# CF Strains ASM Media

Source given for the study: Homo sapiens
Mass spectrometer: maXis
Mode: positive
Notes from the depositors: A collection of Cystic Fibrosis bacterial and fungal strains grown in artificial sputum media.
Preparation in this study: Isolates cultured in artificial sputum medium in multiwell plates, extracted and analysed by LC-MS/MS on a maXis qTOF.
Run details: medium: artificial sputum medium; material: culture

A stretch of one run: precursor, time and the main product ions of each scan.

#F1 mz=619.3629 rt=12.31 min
High, 25-100%: 267.123 353.945 414.035 455.995 475.986 540.001 574.364 617.383 617.564 619.364. Mid, 5-25%: 101.054 209.109 331.963 338.357 455.187 476.045 521.417 617.424.

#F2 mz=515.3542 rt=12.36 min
High, 25-100%: 512.499 515.353. Mid, 5-25%: 129.989 166.100 197.076 253.133 257.269 284.267 289.795 319.802 336.794 384.753 411.277 413.271 469.303 512.448 513.399 513.513.

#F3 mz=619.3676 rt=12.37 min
High, 25-100%: 170.996 331.948 338.335 416.960 527.357 540.011 616.599 619.369. Mid, 5-25%: 121.059 175.878 230.964 287.936 289.950 333.947 382.965 475.976 531.322 541.022.

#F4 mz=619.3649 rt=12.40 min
High, 25-100%: 239.095 268.988 332.941 393.984 413.988 442.732 455.985 477.980 478.006 540.004 541.000 560.793 573.359 600.531 619.364. Mid, 5-25%: 268.851 344.974 490.294.

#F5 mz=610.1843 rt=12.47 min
High, 25-100%: 221.078 239.093 299.062 355.070 356.072. Mid, 5-25%: 147.061 149.042 167.054 226.042 267.996 281.052 285.011 301.054 344.966 357.065 358.065 417.037 418.991.

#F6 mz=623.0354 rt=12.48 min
High, 25-100%: 211.092 455.994 476.002 477.989 539.501 540.005 560.501 619.370 620.373 621.367 621.531 623.031. Mid, 5-25%: 123.990 157.125 265.249 351.962 375.957 619.606.

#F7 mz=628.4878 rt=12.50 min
High, 25-100%: 560.501 561.507. Mid, 5-25%: 109.880 114.133 142.974 161.047 181.126 197.082 239.245 252.267 286.969 311.727 445.674 560.248 562.499 572.978 625.329 626.667.

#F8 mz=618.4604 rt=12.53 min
High, 25-100%: 80.947 560.502. Mid, 5-25%: 119.953 125.993 221.120 289.149 345.156 455.981 475.997 477.984 511.578 540.010 558.004 560.587 561.501 573.364 593.993 615.571.

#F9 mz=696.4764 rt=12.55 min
High, 25-100%: 560.497 561.505. Mid, 5-25%: 111.004 115.072 283.324 293.138 310.297 319.206 417.262 525.381 551.526 552.512 562.512 600.508 603.395 625.568 650.634 694.621.

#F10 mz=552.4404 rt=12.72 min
High, 25-100%: 288.195 289.196 550.628. Mid, 5-25%: 106.138 122.963 214.878 224.068 239.144 260.162 282.275 288.268 289.222 294.320 313.186 316.230 367.198 533.557 549.283.

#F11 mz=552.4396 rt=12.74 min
High, 25-100%: 288.195 550.628. Mid, 5-25%: 89.059 223.057 268.164 268.268 268.838 286.176 287.186 289.197 289.247 290.218 313.179 316.229 322.299 342.237 549.502 550.546.

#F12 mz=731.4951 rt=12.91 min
High, 25-100%: 686.437 687.442 688.443. Mid, 5-25%: 184.073 685.436 689.458. Low, 0-5%: 173.147 688.253 688.505 728.462.

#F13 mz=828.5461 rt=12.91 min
High, 25-100%: 165.112 166.097 167.101. Mid, 5-25%: 101.058 124.089 127.086 135.115 163.101 164.830 170.075 184.068 538.393 551.353 618.651 659.670 685.438 689.656 741.575.

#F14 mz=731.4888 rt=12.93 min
High, 25-100%: 686.439 687.443 688.444. Mid, 5-25%: 184.075 685.434. Low, 0-5%: 352.085 363.160 661.525 686.541 687.588 689.450 727.470.

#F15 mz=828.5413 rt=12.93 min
High, 25-100%: 165.113 166.096 685.434. Mid, 5-25%: 124.083 125.077 152.107 157.120 162.107 164.083 164.107 167.091 167.112 168.087 168.113 264.269 335.264 762.500 824.537.

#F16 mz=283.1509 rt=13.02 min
High, 25-100%: 175.061 186.054 188.071. Mid, 5-25%: 93.054 115.968 118.064 134.096 140.051 146.057 147.062 158.026 160.071 183.173 184.077 202.086 210.085 215.093 239.135.

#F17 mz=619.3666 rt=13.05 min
High, 25-100%: 121.098 124.003 189.044 241.093 252.268 264.271 269.938 316.232 477.990 478.030 533.450 537.396 540.004 541.012 577.328 604.595 617.601 619.372.

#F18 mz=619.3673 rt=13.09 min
High, 25-100%: 149.960 247.926 252.280 257.029 264.270 282.271 287.954 333.029 339.148 352.783 475.989 478.001 540.012 578.993 607.871 616.583 617.592 619.374.

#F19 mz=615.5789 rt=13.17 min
High, 25-100%: 615.574. Mid, 5-25%: 107.959 122.985 185.885 208.882 216.919 217.051 218.909 226.953 227.947 254.146 276.156 277.211 294.862 342.766 525.396 536.504 613.340.

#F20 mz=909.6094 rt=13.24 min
High, 25-100%: 124.083 247.165 283.022 577.513 762.501. Mid, 5-25%: 87.926 165.111 206.142 247.279 248.171 270.137 342.303 410.971 464.754 578.513 629.547 649.564 793.507.

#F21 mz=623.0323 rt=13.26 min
High, 25-100%: 415.967 475.994 477.989 540.008 558.016 623.035. Mid, 5-25%: 115.967 205.976 325.914 329.960 331.957 351.958 371.971 393.971 413.979 541.004 560.018 620.364.

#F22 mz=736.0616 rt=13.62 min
High, 25-100%: 644.012. Mid, 5-25%: 98.929 115.038 150.009 283.937 296.904 337.930 345.917 399.991 482.827 525.324 541.349 582.720 588.212 599.772 622.022 645.017 670.693.
